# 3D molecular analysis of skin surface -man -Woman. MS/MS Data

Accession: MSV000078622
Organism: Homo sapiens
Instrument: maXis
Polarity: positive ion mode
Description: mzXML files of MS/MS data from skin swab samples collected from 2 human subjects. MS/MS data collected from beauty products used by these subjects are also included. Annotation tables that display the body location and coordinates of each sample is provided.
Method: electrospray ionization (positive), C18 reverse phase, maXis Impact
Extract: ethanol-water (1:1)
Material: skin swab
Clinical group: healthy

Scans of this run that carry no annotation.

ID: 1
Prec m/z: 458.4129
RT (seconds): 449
m/z 226.219 I 12
m/z 253.194 I 13
m/z 299.171 I 15
m/z 309.217 I 13
m/z 337.738 I 12
m/z 339.332 I 32
m/z 340.337 I 13
m/z 343.151 I 13
m/z 456.343 I 16
m/z 458.416 I 100

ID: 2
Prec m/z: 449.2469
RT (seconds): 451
m/z 137.134 I 9
m/z 168.087 I 10
m/z 221.138 I 10
m/z 232.125 I 10
m/z 294.221 I 8
m/z 369.296 I 100
m/z 369.958 I 8
m/z 370.298 I 14
m/z 431.337 I 8
m/z 449.250 I 20

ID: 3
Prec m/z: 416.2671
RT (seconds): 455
m/z 141.054 I 73
m/z 221.132 I 71
m/z 307.165 I 87
m/z 313.199 I 81
m/z 405.773 I 89
m/z 406.286 I 76
m/z 413.310 I 77
m/z 413.770 I 76
m/z 414.333 I 71
m/z 414.386 I 100

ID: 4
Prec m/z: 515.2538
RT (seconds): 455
m/z 142.937 I 9
m/z 282.265 I 7
m/z 297.202 I 7
m/z 350.264 I 12
m/z 368.264 I 12
m/z 397.317 I 7
m/z 406.900 I 7
m/z 411.321 I 11
m/z 513.349 I 11
m/z 515.260 I 100

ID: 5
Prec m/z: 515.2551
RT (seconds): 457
m/z 133.085 I 11
m/z 239.146 I 14
m/z 261.129 I 9
m/z 298.177 I 9
m/z 307.149 I 9
m/z 329.200 I 10
m/z 435.365 I 15
m/z 436.375 I 14
m/z 503.459 I 11
m/z 515.261 I 100

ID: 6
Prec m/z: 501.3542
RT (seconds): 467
m/z 228.124 I 71
m/z 319.237 I 70
m/z 351.243 I 81
m/z 435.261 I 92
m/z 448.124 I 75
m/z 453.252 I 100
m/z 460.789 I 68
m/z 467.732 I 73
m/z 483.335 I 81
m/z 499.137 I 70

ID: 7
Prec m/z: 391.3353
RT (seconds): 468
m/z 133.090 I 38
m/z 155.184 I 21
m/z 177.110 I 36
m/z 178.118 I 23
m/z 195.118 I 39
m/z 240.046 I 24
m/z 325.197 I 22
m/z 325.272 I 34
m/z 350.304 I 19
m/z 391.340 I 100

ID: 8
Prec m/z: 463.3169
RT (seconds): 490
m/z 270.290 I 29
m/z 322.237 I 35
m/z 322.258 I 30
m/z 340.200 I 27
m/z 351.202 I 48
m/z 430.286 I 100
m/z 456.267 I 31
m/z 460.802 I 45
m/z 461.320 I 41
m/z 463.320 I 55

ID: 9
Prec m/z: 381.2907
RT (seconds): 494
m/z 235.093 I 9
m/z 257.312 I 30
m/z 277.302 I 100
m/z 294.337 I 90
m/z 294.689 I 70
m/z 304.709 I 82
m/z 325.204 I 56
m/z 363.312 I 67
m/z 379.037 I 35
m/z 379.320 I 72

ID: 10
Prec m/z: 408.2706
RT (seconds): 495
m/z 169.193 I 13
m/z 249.147 I 12
m/z 255.079 I 9
m/z 290.817 I 17
m/z 298.353 I 10
m/z 299.189 I 8
m/z 320.868 I 10
m/z 369.136 I 10
m/z 405.296 I 11
m/z 408.275 I 100

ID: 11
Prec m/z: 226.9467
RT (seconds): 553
m/z 126.969 I 54
m/z 145.003 I 14
m/z 158.962 I 100
m/z 158.989 I 21
m/z 161.969 I 25
m/z 182.851 I 10
m/z 197.198 I 31
m/z 201.995 I 28
m/z 204.999 I 42
m/z 225.140 I 39

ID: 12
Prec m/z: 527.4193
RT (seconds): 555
m/z 93.070 I 51
m/z 184.891 I 43
m/z 226.960 I 100
m/z 252.874 I 44
m/z 320.883 I 38
m/z 442.245 I 44
m/z 459.317 I 36
m/z 500.427 I 52
m/z 517.843 I 35
m/z 524.431 I 45

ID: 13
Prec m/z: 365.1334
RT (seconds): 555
m/z 90.978 I 10
m/z 158.965 I 11
m/z 160.972 I 10
m/z 218.277 I 9
m/z 226.952 I 25
m/z 231.858 I 8
m/z 323.884 I 10
m/z 357.926 I 9
m/z 360.661 I 8
m/z 365.134 I 100

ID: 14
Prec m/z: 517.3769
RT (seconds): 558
m/z 144.055 I 49
m/z 213.140 I 43
m/z 226.947 I 85
m/z 232.859 I 37
m/z 233.115 I 100
m/z 234.118 I 44
m/z 254.139 I 52
m/z 362.929 I 42
m/z 379.886 I 38
m/z 479.340 I 45

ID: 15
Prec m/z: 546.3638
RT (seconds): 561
m/z 135.005 I 90
m/z 188.987 I 69
m/z 201.015 I 74
m/z 233.121 I 71
m/z 259.020 I 75
m/z 350.807 I 74
m/z 543.386 I 100
m/z 543.917 I 81
m/z 544.395 I 91
m/z 544.669 I 74

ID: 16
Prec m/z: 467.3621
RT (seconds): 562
m/z 117.075 I 86
m/z 129.994 I 93
m/z 233.899 I 91
m/z 272.895 I 100
m/z 293.160 I 80
m/z 331.903 I 89
m/z 337.822 I 73
m/z 418.496 I 70
m/z 429.370 I 93
m/z 465.385 I 86

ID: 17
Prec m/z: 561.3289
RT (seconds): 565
m/z 201.831 I 23
m/z 254.243 I 19
m/z 267.190 I 33
m/z 292.117 I 23
m/z 464.495 I 23
m/z 493.345 I 100
m/z 494.355 I 100
m/z 495.359 I 19
m/z 523.846 I 20
m/z 528.050 I 24

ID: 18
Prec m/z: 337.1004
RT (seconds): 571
m/z 99.137 I 7
m/z 109.109 I 8
m/z 187.800 I 9
m/z 250.146 I 7
m/z 252.762 I 9
m/z 256.765 I 7
m/z 303.305 I 8
m/z 322.309 I 8
m/z 335.170 I 7
m/z 337.102 I 100

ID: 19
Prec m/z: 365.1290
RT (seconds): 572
m/z 120.039 I 8
m/z 158.963 I 31
m/z 190.961 I 5
m/z 226.951 I 26
m/z 252.956 I 8
m/z 294.948 I 5
m/z 300.684 I 5
m/z 337.974 I 6
m/z 363.291 I 6
m/z 365.133 I 100

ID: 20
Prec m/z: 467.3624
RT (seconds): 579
m/z 209.190 I 74
m/z 227.194 I 86
m/z 303.907 I 62
m/z 313.062 I 76
m/z 332.067 I 100
m/z 341.211 I 72
m/z 364.728 I 70
m/z 427.358 I 56
m/z 465.256 I 58
m/z 465.373 I 80

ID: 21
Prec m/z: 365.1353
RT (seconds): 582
m/z 158.965 I 14
m/z 181.098 I 6
m/z 217.851 I 5
m/z 226.954 I 35
m/z 279.777 I 5
m/z 280.847 I 5
m/z 333.171 I 5
m/z 355.858 I 5
m/z 356.741 I 5
m/z 365.134 I 100

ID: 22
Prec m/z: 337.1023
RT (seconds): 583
m/z 97.066 I 6
m/z 132.987 I 9
m/z 178.802 I 9
m/z 204.179 I 9
m/z 225.152 I 6
m/z 248.268 I 11
m/z 267.090 I 10
m/z 335.143 I 7
m/z 335.186 I 6
m/z 337.102 I 100

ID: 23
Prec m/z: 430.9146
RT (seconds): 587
m/z 158.961 I 7
m/z 226.951 I 100
m/z 294.937 I 12
m/z 298.026 I 8
m/z 362.928 I 18
m/z 365.127 I 8
m/z 428.313 I 9
m/z 428.688 I 8
m/z 429.187 I 7
m/z 429.324 I 7

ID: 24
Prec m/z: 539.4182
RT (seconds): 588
m/z 151.103 I 10
m/z 336.930 I 19
m/z 404.932 I 9
m/z 504.321 I 8
m/z 536.358 I 17
m/z 536.859 I 11
m/z 537.362 I 10
m/z 537.445 I 10
m/z 537.868 I 9
m/z 539.424 I 100

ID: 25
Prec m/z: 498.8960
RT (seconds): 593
m/z 140.070 I 9
m/z 158.965 I 15
m/z 226.951 I 100
m/z 227.948 I 14
m/z 294.943 I 15
m/z 362.926 I 38
m/z 362.989 I 8
m/z 421.682 I 8
m/z 430.907 I 8
m/z 497.393 I 14

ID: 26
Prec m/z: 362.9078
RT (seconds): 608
m/z 158.966 I 18
m/z 175.097 I 49
m/z 226.949 I 44
m/z 233.072 I 14
m/z 292.928 I 41
m/z 311.124 I 48
m/z 336.893 I 50
m/z 360.323 I 100
m/z 360.986 I 20
m/z 361.133 I 48

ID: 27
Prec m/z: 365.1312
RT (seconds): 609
m/z 158.961 I 30
m/z 221.114 I 19
m/z 227.953 I 29
m/z 314.758 I 15
m/z 363.145 I 15
m/z 365.135 I 100

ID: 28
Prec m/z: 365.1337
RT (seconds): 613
m/z 140.913 I 14
m/z 220.936 I 19
m/z 226.796 I 18
m/z 226.958 I 19
m/z 252.869 I 17
m/z 263.981 I 16
m/z 348.385 I 17
m/z 362.675 I 20
m/z 363.119 I 15
m/z 365.131 I 100
